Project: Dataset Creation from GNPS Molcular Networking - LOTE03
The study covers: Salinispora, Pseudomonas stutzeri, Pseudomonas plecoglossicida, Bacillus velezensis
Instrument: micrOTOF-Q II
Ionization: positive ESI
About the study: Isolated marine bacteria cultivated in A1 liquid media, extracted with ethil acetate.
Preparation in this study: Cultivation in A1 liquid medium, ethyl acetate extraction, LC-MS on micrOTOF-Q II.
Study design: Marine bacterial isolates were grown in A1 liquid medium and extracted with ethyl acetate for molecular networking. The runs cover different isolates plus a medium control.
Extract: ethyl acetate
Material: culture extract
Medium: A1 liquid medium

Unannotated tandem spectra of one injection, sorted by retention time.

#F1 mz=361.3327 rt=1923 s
95.0842(31.6),
163.0454(24.6),
305.2422(26.2),
313.2891(28.5),
331.2207(25.4),
341.3050(26.2),
345.2316(30.8),
346.1974(27.7),
358.4363(33.1),
359.2852(100.0)

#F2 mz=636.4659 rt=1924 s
117.0889(100.0),
133.0828(49.8),
291.2199(48.4),
311.2998(29.8),
339.3256(52.3),
349.2595(39.6),
353.2135(33.5),
383.3483(37.7),
407.2971(45.1),
465.3387(31.6)

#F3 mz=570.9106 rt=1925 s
105.0599(13.3),
271.2580(16.2),
301.2617(26.8),
305.2445(100.0),
363.2745(16.1),
371.2292(37.9),
551.4477(24.1),
555.4236(33.2),
568.4328(15.0),
568.5682(17.3)

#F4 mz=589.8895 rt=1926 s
291.2346(66.0),
313.3264(35.6),
353.2141(62.4),
397.2231(36.0),
444.2957(35.2),
447.2675(38.3),
570.4207(37.9),
573.3962(100.0),
575.4221(34.4),
587.5130(57.7)

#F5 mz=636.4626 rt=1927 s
95.0810(38.5),
117.0866(63.4),
133.0824(56.7),
265.1664(56.0),
309.1947(68.9),
339.3275(100.0),
353.2173(56.2),
383.3492(95.9),
397.2498(54.9),
636.4679(34.0)

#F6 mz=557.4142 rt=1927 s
117.0859(21.6),
133.0857(81.2),
309.1948(38.7),
313.3096(62.2),
353.2187(38.0),
357.3370(56.0),
397.2449(24.8),
503.3051(18.3),
547.3295(23.4),
557.4117(100.0)

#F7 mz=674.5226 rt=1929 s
281.1754(25.7),
291.2313(52.4),
319.2910(15.3),
325.1976(20.8),
336.3218(18.1),
349.2753(43.1),
465.3550(30.6),
657.4907(53.4),
658.4898(26.1),
674.5176(100.0)

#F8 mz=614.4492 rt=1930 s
133.0828(83.9),
265.1635(72.7),
309.1913(91.5),
339.3230(100.0),
340.3300(49.7),
353.2165(53.0),
383.3553(75.1),
397.2418(68.5),
415.2486(52.5),
480.7973(45.6)

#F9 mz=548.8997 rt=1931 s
105.0654(22.1),
133.0720(22.6),
284.3234(26.0),
291.2415(29.3),
297.2866(37.5),
298.3371(67.8),
507.4185(26.9),
529.3703(73.5),
530.3825(80.8),
546.4785(100.0)

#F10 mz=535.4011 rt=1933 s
133.0886(84.5),
265.1627(46.4),
298.3466(51.8),
309.1886(95.1),
313.3139(100.0),
327.2111(46.7),
353.2198(78.2),
357.3442(47.3),
415.2613(48.2),
533.4091(63.3)

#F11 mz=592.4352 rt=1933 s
95.0794(52.2),
111.1119(55.3),
133.0902(72.3),
309.1916(78.6),
339.3269(100.0),
353.2281(55.1),
371.2254(39.6),
383.3463(64.7),
397.2390(52.4),
547.3358(47.6)

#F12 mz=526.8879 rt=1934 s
261.2244(7.2),
315.2892(100.0),
316.2995(27.0),
319.2661(8.1),
327.2007(26.9),
373.3307(10.5),
377.3048(5.9),
507.4144(15.5),
523.5793(6.9),
524.5911(32.5)

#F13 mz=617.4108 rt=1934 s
109.0974(60.3),
111.1136(74.7),
133.0837(100.0),
309.1932(80.0),
339.3273(95.4),
353.2132(82.2),
383.3601(95.6),
397.2425(53.9),
415.2518(79.5),
615.4766(57.7)

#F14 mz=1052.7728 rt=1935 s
95.0826(32.0),
111.1083(33.0),
133.0836(100.0),
178.1082(42.7),
313.3244(33.0),
369.3570(37.9),
387.3629(38.8),
500.4406(35.9),
905.1805(53.4),
1036.7274(35.9)

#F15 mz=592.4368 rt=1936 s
95.0802(36.3),
111.1135(46.1),
133.0848(100.0),
265.1613(45.9),
309.1879(81.7),
339.3246(71.9),
353.2141(85.2),
383.3500(64.0),
397.2388(59.5),
547.3369(49.5)

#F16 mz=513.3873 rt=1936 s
283.1634(45.9),
309.1956(72.5),
313.3039(81.1),
327.1942(100.0),
357.3188(42.9),
441.2682(43.3),
459.2709(72.5),
503.2975(52.3),
510.5158(47.6),
511.3909(48.5)

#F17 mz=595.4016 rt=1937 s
133.0884(100.0),
265.1622(80.6),
309.1939(83.5),
327.1995(58.3),
339.3306(95.5),
353.2194(68.4),
383.3537(68.2),
397.2388(58.4),
547.3478(46.3),
591.3541(56.1)

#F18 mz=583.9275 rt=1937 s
132.0388(30.8),
283.2574(91.9),
291.2345(32.2),
319.2644(57.5),
347.2990(51.3),
367.2379(34.4),
371.2279(100.0),
565.4818(45.4),
569.4033(31.9),
581.4582(63.0)

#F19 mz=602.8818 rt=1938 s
291.2180(76.4),
305.2472(70.7),
309.2847(61.8),
363.1979(87.8),
397.2280(68.3),
447.2743(61.0),
453.1981(67.5),
583.4280(100.0),
586.5046(61.0),
600.5426(61.8)

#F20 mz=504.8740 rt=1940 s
109.0739(26.4),
359.2091(51.2),
377.3017(27.9),
391.3120(23.9),
403.2889(21.9),
404.3161(22.9),
463.1690(23.9),
485.3453(47.7),
487.3574(28.8),
502.4323(100.0)

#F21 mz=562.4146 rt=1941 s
91.0528(13.0),
273.1970(14.0),
309.2826(100.0),
401.2982(12.6),
423.3724(11.9),
542.4322(29.5),
543.4005(31.4),
547.4175(14.9),
559.4876(44.2),
560.4951(48.4)

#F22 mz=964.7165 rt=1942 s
311.3292(13.9),
367.9939(6.9),
369.3801(20.5),
425.9672(11.8),
427.4085(15.5),
904.7035(8.4),
947.7095(7.3),
948.6914(30.5),
949.6951(9.1),
964.7165(100.0)

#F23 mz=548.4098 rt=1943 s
95.0753(52.9),
111.1143(48.1),
298.3483(86.8),
309.2762(100.0),
339.3308(42.4),
383.3730(44.8),
503.2863(47.5),
529.3686(47.8),
545.4716(43.7),
546.4766(84.4)

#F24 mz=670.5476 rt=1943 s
287.2582(63.8),
291.2277(48.6),
301.2662(44.3),
345.3036(44.9),
363.3115(42.4),
459.2903(51.6),
652.6109(82.8),
653.5225(100.0),
654.5308(50.6),
657.4852(53.8)

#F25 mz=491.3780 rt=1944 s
107.0710(18.0),
133.0806(63.3),
283.2790(15.4),
313.3007(15.1),
397.2225(13.8),
415.2522(15.4),
459.2763(20.1),
472.3532(17.2),
488.4131(14.8),
489.4058(100.0)

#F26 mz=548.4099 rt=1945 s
133.0875(77.9),
283.1724(57.4),
309.1883(71.2),
309.2644(80.4),
339.3255(83.5),
353.2240(67.8),
397.2473(55.2),
403.2332(49.3),
459.2769(87.1),
546.5052(100.0)

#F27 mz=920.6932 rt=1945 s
117.0845(100.0),
395.1071(76.9),
397.1305(76.9),
398.2546(66.7),
540.3973(94.9),
573.4393(97.4),
902.2216(69.2),
904.5026(53.9),
906.6429(61.5),
907.6145(79.5)

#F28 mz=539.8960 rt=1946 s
97.0633(6.6),
284.3367(7.3),
313.3062(7.3),
315.1876(6.1),
327.1912(24.1),
328.1999(6.8),
525.4091(5.2),
536.6313(15.7),
537.3854(7.9),
537.6160(100.0)

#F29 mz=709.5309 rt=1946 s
115.0704(30.7),
117.0858(31.9),
291.2174(28.7),
297.2607(30.4),
323.2922(33.4),
349.2539(61.2),
369.3738(31.6),
407.3117(58.2),
706.5018(49.0),
707.5084(100.0)

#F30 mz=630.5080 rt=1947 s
275.2345(12.7),
281.1707(21.7),
301.2568(14.0),
305.2409(100.0),
306.2560(21.2),
363.2869(53.7),
415.2773(12.7),
416.2563(14.1),
613.4711(60.0),
614.4632(31.1)

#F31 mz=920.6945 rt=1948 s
177.1231(75.0),
267.1653(41.7),
285.1709(83.3),
370.3691(43.1),
443.2887(45.8),
485.3488(77.8),
621.4506(45.8),
732.4114(52.8),
905.6608(100.0),
906.6495(54.2)

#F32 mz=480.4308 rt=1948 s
97.0921(25.5),
103.0776(17.8),
111.1103(17.3),
133.0882(21.8),
271.2679(27.8),
272.2750(20.2),
283.1667(29.7),
329.2957(100.0),
465.3900(17.3),
478.4267(80.3)

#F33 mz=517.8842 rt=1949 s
289.2632(12.9),
295.1356(25.5),
309.2878(51.6),
310.1902(12.9),
359.2286(19.5),
363.2944(15.1),
387.3812(15.4),
390.2869(18.2),
483.3537(13.2),
515.4415(100.0)

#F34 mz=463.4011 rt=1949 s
78.0702(4.7),
297.2737(100.0),
298.2750(7.6),
343.2418(7.5),
413.3654(4.2),
427.3652(4.5),
431.3540(13.0),
445.3501(5.0),
461.3791(34.2),
463.4050(42.5)

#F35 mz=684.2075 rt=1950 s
285.0114(18.0),
299.0674(11.7),
341.0229(9.5),
342.9929(15.9),
355.0698(41.1),
359.0300(21.9),
429.0870(100.0),
430.0840(47.1),
431.0931(21.6),
684.2067(33.4)

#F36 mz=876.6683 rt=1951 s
117.0946(23.3),
309.1791(24.8),
311.3099(27.8),
358.3301(21.8),
369.3700(51.9),
513.4648(18.8),
647.9803(20.3),
860.6277(100.0),
861.6324(76.7),
862.6221(32.7)

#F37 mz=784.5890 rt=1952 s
309.2740(70.6),
323.1904(28.2),
385.0885(28.2),
458.4662(27.1),
515.4320(28.2),
626.4814(27.1),
732.7206(32.9),
767.5169(41.2),
768.5679(100.0),
769.5574(27.1)

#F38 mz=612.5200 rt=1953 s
103.0348(19.5),
343.3114(41.6),
371.2260(27.4),
397.2512(27.6),
415.2475(100.0),
577.4556(18.7),
595.4695(81.3),
596.4921(22.6),
597.4423(34.7),
598.4520(17.9)

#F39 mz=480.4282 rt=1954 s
271.2593(29.5),
283.1766(40.6),
285.2655(10.0),
329.3021(100.0),
330.3089(20.8),
347.3003(10.0),
387.3594(19.7),
463.4006(64.5),
465.3775(12.8),
478.4222(38.5)

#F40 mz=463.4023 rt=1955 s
95.0850(30.4),
97.0045(19.2),
293.2227(18.9),
324.2843(29.4),
426.3558(57.7),
427.3314(31.1),
445.3542(23.8),
446.3782(27.3),
448.3899(17.8),
461.3895(100.0)

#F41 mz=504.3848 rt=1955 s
290.2079(16.5),
291.2329(48.8),
301.1717(30.9),
353.2232(23.4),
359.2018(25.4),
423.3240(20.3),
485.3235(19.6),
486.3186(19.6),
501.4305(59.1),
502.4247(100.0)

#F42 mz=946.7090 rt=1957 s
96.0853(100.0),
110.1140(81.2),
111.1134(100.0),
309.1949(70.8),
340.3490(62.5),
531.3073(75.0),
720.2986(91.7),
788.4952(70.8),
801.2579(77.1),
830.5910(66.7)

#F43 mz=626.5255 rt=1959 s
301.2740(100.0),
302.2731(37.6),
303.2809(11.4),
359.3240(16.4),
360.3342(8.4),
377.3420(8.8),
415.2459(8.4),
609.4893(17.5),
610.4948(21.5),
624.5322(11.5)

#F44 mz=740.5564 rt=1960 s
171.1409(4.2),
309.2985(6.3),
359.2683(3.7),
369.3548(3.7),
414.2820(2.8),
415.2758(2.6),
723.5397(3.4),
727.5554(9.0),
738.5604(5.6),
740.5533(100.0)

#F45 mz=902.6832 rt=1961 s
133.0766(54.7),
277.2029(51.6),
288.0974(60.9),
364.2177(51.6),
407.3110(56.2),
428.3674(57.8),
593.3928(51.6),
636.4008(54.7),
886.6207(75.0),
887.6483(100.0)

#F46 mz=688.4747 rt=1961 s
421.2913(43.2),
422.2889(18.7),
431.0837(12.6),
461.3286(57.0),
462.3279(17.4),
617.4056(28.0),
618.4047(12.2),
635.4195(100.0),
636.4224(30.5),
653.4193(26.1)

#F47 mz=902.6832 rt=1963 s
133.0858(54.8),
309.1738(49.3),
310.1818(39.7),
340.4050(49.3),
383.3348(37.0),
622.4811(38.4),
667.6541(45.2),
799.5879(47.9),
886.6575(52.1),
887.6349(100.0)

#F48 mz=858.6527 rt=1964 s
133.0838(27.5),
326.2805(26.3),
383.3485(38.3),
397.2467(27.5),
411.3650(32.3),
591.3295(28.7),
592.4133(31.7),
842.6313(57.5),
843.6260(80.9),
858.6528(100.0)

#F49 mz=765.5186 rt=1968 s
101.0440(6.0),
112.0837(3.3),
273.1745(3.4),
341.3396(5.9),
400.3789(4.1),
625.4186(4.1),
669.4524(5.0),
686.4937(4.2),
763.5529(4.6),
765.5171(100.0)

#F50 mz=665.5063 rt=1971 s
266.1551(31.6),
283.2964(30.1),
311.2913(57.1),
341.3424(100.0),
349.2620(53.1),
407.3173(30.1),
465.3536(31.1),
649.5557(34.2),
662.4758(61.2),
663.5121(59.2)

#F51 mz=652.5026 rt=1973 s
309.1786(4.4),
309.2757(11.3),
313.3121(21.9),
357.3322(19.7),
415.2554(20.1),
551.4400(5.2),
595.4653(6.0),
639.5037(100.0),
640.4977(4.8),
652.4985(52.7)

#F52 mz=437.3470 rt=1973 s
96.0851(3.4),
266.2053(3.5),
285.2771(7.6),
286.2816(5.1),
343.3316(3.8),
361.3140(4.6),
390.3119(3.7),
419.3692(11.3),
435.3603(5.6),
437.3430(100.0)

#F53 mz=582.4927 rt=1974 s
283.2661(49.4),
315.2800(100.0),
315.3771(25.3),
327.1782(24.9),
371.2226(23.8),
391.3354(36.3),
431.3601(23.8),
565.4656(65.6),
580.4443(70.3),
580.5641(52.7)

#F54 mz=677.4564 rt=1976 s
314.2141(3.5),
341.7914(3.9),
370.2205(3.4),
581.3748(13.6),
582.3828(7.1),
632.4149(5.9),
637.1173(3.4),
661.4487(5.9),
675.5045(16.3),
677.4586(100.0)

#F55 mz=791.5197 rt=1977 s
142.8622(81.4),
271.1370(86.0),
293.2244(79.1),
311.1657(81.4),
337.2108(90.7),
384.2613(74.4),
483.3600(88.4),
503.4925(88.4),
536.6983(83.7),
743.3000(100.0)

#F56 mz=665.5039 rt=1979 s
270.7074(37.3),
291.2209(100.0),
292.2069(43.4),
341.3457(36.5),
349.2547(80.3),
389.2459(35.3),
399.3790(34.0),
407.2938(72.1),
465.3362(48.8),
662.4758(47.1)

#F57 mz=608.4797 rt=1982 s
301.2417(11.1),
309.2792(31.6),
313.3278(14.3),
327.2056(27.7),
371.2260(23.0),
591.4976(14.3),
595.4798(100.0),
606.4533(12.6),
606.5958(12.3),
608.4747(75.3)

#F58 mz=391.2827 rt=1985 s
91.0221(7.8),
93.0315(8.3),
121.0227(71.8),
122.0310(10.3),
149.0228(100.0),
150.0122(9.8),
199.8482(5.9),
267.9355(10.3),
275.1530(9.6),
389.2826(26.2)

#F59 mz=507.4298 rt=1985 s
109.0922(46.9),
117.0663(41.7),
316.1306(42.7),
354.2402(47.9),
396.3212(47.9),
430.3323(50.0),
460.1893(62.5),
491.4237(44.8),
505.4405(100.0),
507.4346(60.4)

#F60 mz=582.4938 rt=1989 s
285.2810(53.3),
286.2760(16.2),
315.2874(100.0),
316.2893(21.5),
329.3012(13.6),
391.3380(18.2),
431.3789(12.4),
564.4145(14.5),
565.4551(21.5),
580.4382(16.6)

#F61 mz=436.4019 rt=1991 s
133.0862(5.3),
313.3062(10.2),
419.3714(100.0),
420.3755(20.9),
421.3662(8.1)

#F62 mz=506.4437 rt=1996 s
95.0797(5.4),
133.0857(10.5),
295.2977(7.4),
339.3238(11.7),
383.3532(5.2),
460.1682(5.6),
489.4131(100.0),
490.4110(20.1),
491.4134(5.4),
504.4500(11.8)

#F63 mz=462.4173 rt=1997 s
195.1101(13.4),
328.1730(22.6),
384.3556(12.0),
405.1054(11.2),
409.1869(10.3),
445.2426(9.8),
445.3776(100.0),
446.3867(20.9),
460.4134(11.2),
462.4183(11.2)

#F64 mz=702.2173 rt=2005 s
281.0499(20.2),
285.0099(22.2),
299.0577(37.6),
355.0711(33.6),
356.0670(18.8),
371.1023(100.0),
372.0968(55.2),
429.0938(27.8),
445.1214(53.8),
446.1253(19.1)

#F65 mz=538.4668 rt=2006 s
272.2574(88.0),
278.1669(34.6),
280.2554(27.7),
327.2036(88.0),
329.3037(100.0),
397.2772(45.9),
410.2192(28.3),
521.4240(71.7),
535.4059(35.8),
536.5075(63.5)

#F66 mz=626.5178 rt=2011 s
97.0584(63.8),
299.3004(69.5),
329.2965(70.5),
343.3265(46.7),
415.2596(62.9),
503.3148(44.8),
513.8933(100.0),
609.5053(67.6),
624.5734(78.1),
624.7034(49.5)

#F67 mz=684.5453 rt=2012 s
301.2760(89.9),
359.0301(15.0),
359.3159(31.5),
360.3035(16.7),
417.4757(13.0),
592.3386(12.3),
623.9182(13.0),
667.4996(16.5),
668.6017(12.8),
684.5455(100.0)

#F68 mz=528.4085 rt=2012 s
271.1542(14.6),
311.1853(13.3),
327.2014(100.0),
328.2006(30.2),
461.4051(14.0),
496.4285(13.3),
509.3999(14.9),
510.3770(14.6),
525.4818(14.0),
526.5002(35.7)

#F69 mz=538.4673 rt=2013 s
97.0942(8.0),
284.3163(8.5),
329.3030(100.0),
330.3132(17.7),
387.3438(26.2),
388.3595(13.7),
405.3329(9.3),
521.4490(19.9),
522.4258(16.1),
536.5082(31.7)

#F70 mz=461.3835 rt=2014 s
89.0606(42.3),
91.0483(35.0),
285.2528(37.1),
311.2857(61.8),
339.3436(39.2),
388.1889(34.0),
415.2957(38.1),
435.3503(47.4),
458.4403(39.2),
459.3568(100.0)

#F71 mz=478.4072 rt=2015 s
311.3001(100.0),
312.2951(23.3),
476.4125(9.8)

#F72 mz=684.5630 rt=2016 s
111.0742(23.3),
271.2613(35.2),
301.2914(93.6),
302.2782(48.5),
319.3176(32.2),
359.3175(100.0),
435.1981(29.7),
667.5415(41.6),
668.5345(39.6),
682.5920(42.6)

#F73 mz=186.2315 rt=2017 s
108.0332(30.6),
115.0354(30.6),
116.9799(26.1),
117.9683(23.1),
118.9738(26.9),
120.9702(21.6),
130.1603(100.0)

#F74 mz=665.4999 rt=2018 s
297.2666(49.1),
311.2984(89.8),
349.2420(45.8),
389.2549(67.8),
447.2916(57.6),
465.3505(44.9),
505.3363(57.6),
605.5189(48.3),
657.4740(39.8),
663.4687(100.0)

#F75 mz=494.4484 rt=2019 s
106.0671(15.3),
285.2822(58.9),
312.1774(17.2),
313.2754(16.0),
343.3264(27.6),
380.0746(15.3),
401.3470(22.4),
478.4093(16.8),
491.4272(30.2),
492.4435(100.0)

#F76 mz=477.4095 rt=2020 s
283.2661(23.5),
311.3017(24.5),
335.1664(24.5),
375.2592(26.5),
392.3178(21.9),
403.2788(23.5),
415.0400(21.9),
433.2322(21.4),
475.3835(80.6),
477.4142(100.0)

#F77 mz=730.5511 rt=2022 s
285.2728(15.0),
291.2211(9.3),
329.2992(11.3),
461.3546(10.0),
479.3779(9.6),
537.4169(15.2),
545.3990(10.3),
711.5660(15.0),
728.5799(35.1),
730.5538(100.0)

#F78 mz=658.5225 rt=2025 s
101.0515(14.7),
377.2108(13.8),
403.2248(12.7),
459.2812(20.3),
516.3547(23.4),
529.3701(19.8),
641.5023(30.5),
642.5217(24.3),
656.5931(25.4),
658.5138(100.0)

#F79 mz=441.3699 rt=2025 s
111.1086(100.0),
123.1151(57.4),
289.7689(57.4),
340.3014(49.2),
367.3028(68.9),
380.3909(52.4),
383.2612(72.1),
405.3560(55.7),
423.3207(57.4),
439.3181(67.2)

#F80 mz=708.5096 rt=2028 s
327.0811(29.7),
383.1521(37.7),
439.1972(58.5),
440.1978(27.6),
495.2701(33.9),
496.3024(19.8),
607.3981(22.6),
663.4550(100.0),
664.4492(53.5),
665.4464(16.3)

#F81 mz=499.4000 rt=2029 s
284.1751(1.7),
286.3459(1.3),
297.1393(1.2),
339.1123(1.8),
374.2631(1.5),
441.3011(1.8),
485.4057(1.2),
496.4901(2.3),
497.3745(2.8),
499.3996(100.0)

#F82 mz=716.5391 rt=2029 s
291.2242(64.0),
305.1661(64.0),
349.2612(100.0),
365.2479(64.0),
369.3826(67.4),
407.3328(83.1),
556.4494(57.3),
699.5620(58.4),
713.5008(62.9),
714.6113(77.5)

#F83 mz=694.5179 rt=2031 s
117.0976(75.9),
267.1751(39.3),
291.2257(54.4),
309.2852(100.0),
311.2808(50.0),
408.3040(45.5),
494.5419(40.2),
691.4445(74.1),
692.5004(42.0),
694.5178(50.9)

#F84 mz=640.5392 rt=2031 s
101.0656(61.3),
315.2803(96.0),
316.2886(79.3),
331.2599(41.3),
343.3217(36.7),
499.3254(54.0),
622.6086(67.3),
623.5087(58.6),
638.5426(48.0),
640.5398(100.0)

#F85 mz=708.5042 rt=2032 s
383.1420(22.9),
439.2026(53.6),
440.2031(13.5),
495.2636(36.0),
496.2604(10.0),
607.3881(20.5),
663.4573(100.0),
664.4570(55.4),
665.4563(12.6),
708.5143(30.4)

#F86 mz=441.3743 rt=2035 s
109.1023(6.2),
271.0814(9.9),
296.2998(8.0),
353.7135(7.4),
354.1721(7.6),
360.2979(7.2),
373.2628(7.7),
422.3293(6.9),
439.3641(34.3),
441.3796(100.0)

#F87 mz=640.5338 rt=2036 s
285.2737(28.6),
303.2746(16.5),
315.2879(100.0),
316.2809(19.8),
329.3051(17.5),
373.3309(26.1),
623.5026(46.6),
638.5198(30.6),
638.6596(14.4),
640.5358(56.0)

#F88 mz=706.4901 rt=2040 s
327.0807(8.6),
383.1403(22.6),
439.2015(46.8),
440.2106(9.6),
495.2570(33.8),
496.2635(15.1),
607.3856(21.5),
608.3922(10.5),
663.4518(100.0),
664.4554(38.1)

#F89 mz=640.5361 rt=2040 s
285.2757(84.0),
291.2130(36.1),
315.2848(100.0),
333.2933(33.8),
339.3194(32.0),
341.3348(24.9),
499.3249(59.9),
623.4870(68.4),
638.5906(21.2),
640.5333(79.2)

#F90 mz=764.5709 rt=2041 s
101.0683(38.3),
102.1231(100.0),
103.1246(12.4),
397.2698(4.7),
761.5865(7.0),
762.5749(4.1),
764.5640(14.9)

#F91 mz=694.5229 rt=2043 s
115.0663(37.4),
117.0886(100.0),
291.2243(72.4),
292.2191(42.4),
309.2885(39.4),
349.2481(63.5),
350.2534(72.9),
466.3499(35.5),
524.3978(65.5),
692.5108(33.5)

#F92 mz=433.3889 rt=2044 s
119.0819(21.2),
283.2599(100.0),
299.2916(26.5),
329.1270(21.8),
337.2665(18.8),
357.3219(26.5),
373.2966(20.6),
393.3082(31.8),
402.2986(18.8),
431.4241(21.8)

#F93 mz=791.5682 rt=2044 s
265.1607(59.1),
277.2998(51.1),
378.3178(51.1),
383.1299(93.2),
466.2402(51.1),
537.4882(50.0),
552.3629(93.2),
663.4511(75.0),
664.4732(100.0),
786.7236(54.6)

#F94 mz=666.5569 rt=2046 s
289.2392(33.3),
325.3044(35.5),
327.0917(53.0),
383.1375(45.6),
439.2154(30.3),
551.3494(41.8),
607.3927(56.0),
608.3898(62.5),
663.4514(87.7),
664.4632(100.0)

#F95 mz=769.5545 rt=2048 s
111.0858(78.7),
117.0824(50.5),
297.3186(47.6),
309.1905(100.0),
327.2546(80.6),
341.3412(46.6),
347.9121(44.7),
377.7860(55.3),
398.3189(48.5),
767.5350(60.2)

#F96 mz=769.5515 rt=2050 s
133.0834(43.2),
287.6898(38.7),
334.2842(38.7),
378.3119(40.6),
385.3600(52.2),
592.4990(35.1),
720.8920(38.7),
766.4714(43.2),
767.4851(100.0),
769.5436(63.1)

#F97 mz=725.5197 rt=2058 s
333.7874(26.5),
341.3430(43.7),
342.3436(31.4),
355.7904(24.9),
385.3651(37.2),
386.3821(34.4),
527.3990(42.2),
545.4012(25.2),
563.4242(100.0),
564.4130(66.4)

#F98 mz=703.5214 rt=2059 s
117.0854(54.9),
341.3286(38.9),
385.3662(47.8),
502.8049(38.9),
503.3202(33.1),
559.3635(77.7),
573.3991(78.1),
574.4155(38.4),
685.5182(100.0),
701.5192(68.8)

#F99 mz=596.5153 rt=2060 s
271.2491(31.3),
285.2756(21.9),
329.1499(17.4),
329.3021(100.0),
330.3059(15.3),
331.2344(12.5),
387.3531(16.0),
579.4977(36.9),
585.0483(14.1),
594.5864(35.8)

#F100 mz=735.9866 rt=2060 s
278.2321(39.0),
311.3141(100.0),
330.7881(43.9),
337.2282(43.1),
341.3336(85.4),
369.3676(54.5),
385.3658(46.4),
482.7785(41.5),
523.3833(43.9),
733.5500(79.7)

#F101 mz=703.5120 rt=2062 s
309.1856(52.1),
341.3404(100.0),
355.7793(38.6),
385.3700(67.0),
503.3002(49.6),
559.3788(54.3),
573.4070(93.3),
652.4068(39.3),
685.5137(58.4),
701.5202(42.3)

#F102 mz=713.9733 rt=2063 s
133.0783(19.2),
297.2991(17.6),
298.2936(18.8),
353.2290(16.9),
389.3183(17.8),
395.3564(20.0),
417.3706(22.1),
573.4012(71.2),
574.4108(28.5),
699.5304(100.0)

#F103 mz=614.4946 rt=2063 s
359.2009(95.4),
371.2162(23.6),
471.3286(100.0),
472.3124(37.5),
485.3490(58.1),
486.3409(38.2),
597.4731(61.1),
598.4601(20.8),
612.5370(53.4),
614.4933(82.3)

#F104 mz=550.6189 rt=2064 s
94.0392(1.0),
282.2959(1.0),
296.3149(1.0),
298.3423(17.8),
299.3474(4.1),
505.4574(1.2),
547.4795(1.1),
548.3300(2.0),
548.5096(5.5),
550.6205(100.0)

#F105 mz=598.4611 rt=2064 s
291.1967(26.4),
329.1545(26.9),
329.3003(100.0),
330.3045(65.3),
387.3614(40.9),
415.2579(38.0),
579.4985(25.2),
581.4032(28.5),
583.4070(25.2),
596.4900(48.3)

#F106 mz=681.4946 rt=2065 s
297.3210(44.5),
309.1838(60.9),
327.1942(40.1),
341.3436(100.0),
385.3596(68.2),
439.1792(42.8),
663.4533(62.2),
672.9775(41.1),
679.4689(63.5),
681.4967(44.5)

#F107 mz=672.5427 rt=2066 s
291.2376(9.4),
335.2596(10.9),
338.3358(13.9),
403.2285(23.6),
529.3780(100.0),
530.3687(24.9),
531.3716(10.9),
655.5055(43.4),
656.5264(34.6),
670.5410(11.3)

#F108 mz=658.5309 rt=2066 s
403.2291(21.2),
459.2775(39.2),
515.3583(68.6),
516.3690(29.4),
529.3652(89.4),
530.3962(32.2),
638.5948(24.6),
641.4797(51.2),
656.5142(41.1),
658.5219(100.0)

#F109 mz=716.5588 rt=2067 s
121.0659(7.6),
262.1119(6.0),
529.3673(5.9),
573.3998(37.4),
574.4321(11.3),
699.5371(44.6),
700.5275(17.6),
701.5273(8.0),
714.5422(9.9),
716.5612(100.0)

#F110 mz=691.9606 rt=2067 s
291.2164(91.2),
313.2849(41.8),
341.3363(38.5),
349.2728(57.2),
350.2479(39.0),
386.3913(40.1),
407.2941(36.3),
465.3517(72.0),
689.4998(100.0),
691.9702(51.7)

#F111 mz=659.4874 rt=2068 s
309.1831(27.9),
341.3332(19.7),
385.3776(21.4),
403.2389(52.6),
459.2791(39.8),
515.3530(100.0),
516.3506(28.9),
529.3645(75.7),
530.3860(48.0),
641.4885(51.7)

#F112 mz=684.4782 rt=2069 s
265.1525(47.4),
297.3094(62.7),
311.1867(50.0),
341.3436(100.0),
356.2870(47.9),
385.3794(56.6),
386.3741(51.0),
441.2593(46.9),
457.3332(43.4),
682.5082(41.8)

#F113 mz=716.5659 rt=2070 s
529.3906(6.6),
556.4514(4.9),
573.3985(38.5),
574.4051(13.9),
574.5570(5.5),
575.4177(5.9),
598.4371(5.6),
699.5400(32.5),
700.5461(8.4),
716.5710(100.0)

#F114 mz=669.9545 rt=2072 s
325.3145(32.0),
326.3015(14.5),
385.3746(14.5),
403.2432(21.2),
417.3604(17.6),
515.3256(10.2),
529.3688(100.0),
530.3689(13.1),
655.5191(46.9),
656.4988(13.0)

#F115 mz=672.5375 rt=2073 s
335.2434(10.4),
385.1809(7.8),
403.2267(10.8),
529.3638(100.0),
530.3766(27.6),
655.5203(39.8),
656.5095(32.7),
658.5275(9.1),
670.5333(13.2),
672.5320(81.1)

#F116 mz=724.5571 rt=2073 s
95.0820(4.8),
109.0957(3.1),
317.1751(3.5),
361.2919(3.9),
427.4289(3.3),
707.5260(4.8),
708.4993(3.4),
721.5460(18.2),
722.5297(7.3),
724.5551(100.0)

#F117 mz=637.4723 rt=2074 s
341.3364(70.8),
342.3355(32.3),
343.3108(46.0),
353.2252(50.9),
385.3701(100.0),
397.2480(35.4),
623.5184(28.6),
634.4720(28.9),
635.4465(54.3),
635.6352(44.1)

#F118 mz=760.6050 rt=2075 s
119.0451(6.7),
133.0780(7.6),
363.2761(3.9),
369.3742(6.9),
617.4283(22.3),
618.4453(8.2),
743.5593(33.7),
744.5598(11.0),
745.5411(4.0),
760.5941(100.0)
